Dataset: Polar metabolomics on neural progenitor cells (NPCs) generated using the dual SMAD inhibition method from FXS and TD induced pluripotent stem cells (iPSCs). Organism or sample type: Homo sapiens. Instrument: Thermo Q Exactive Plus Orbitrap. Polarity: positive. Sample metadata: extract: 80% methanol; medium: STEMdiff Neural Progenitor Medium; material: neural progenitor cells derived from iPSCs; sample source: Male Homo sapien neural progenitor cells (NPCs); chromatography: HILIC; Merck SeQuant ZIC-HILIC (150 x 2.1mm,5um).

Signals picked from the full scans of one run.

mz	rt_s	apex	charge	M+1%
189.087	351	1.3e6	1	8
261.087	352	1.2e7	1	8
130.050	352	8.8e5	-	-
302.114	354	6.5e5	1	14
74.061	354	6.4e5	-	-
131.118	355	1.5e6	-	-
283.069	355	9.0e5	-	-
148.060	356	6.7e5	-	-
74.097	358	3.8e6	-	-
112.051	362	6.6e5	-	-
74.097	365	4.1e6	-	-
73.077	365	1.5e6	-	-
95.061	371	5.7e5	-	-
194.048	374	1.3e6	1	6
72.081	377	3.8e6	-	-
171.113	377	1.8e6	-	-
104.071	378	1.4e6	-	-
189.123	382	1.2e7	1	9
127.050	382	6.0e6	1	6
88.076	382	2.5e6	-	-
81.045	382	1.1e6	1	6
131.118	384	1.4e6	-	-
118.086	385	2.4e7	1	6
72.081	385	9.7e6	1	5
72.081	387	9.8e6	1	5
86.097	391	1.5e6	-	-
116.071	392	1.4e8	-	-
116.066	395	2.2e6	-	-
88.076	395	2.1e6	-	-
70.066	397	4.9e6	-	-
74.097	397	2.8e6	-	-
354.169	397	1.1e6	1	13
116.030	397	6.4e5	-	-
117.074	398	2.9e7	1	2
72.081	398	1.9e6	-	-
71.069	398	1.6e6	-	-
160.034	398	1.1e6	1	9
116.071	399	5.0e8	1	0
157.097	399	1.5e6	1	9
165.054	399	1.3e6	-	-
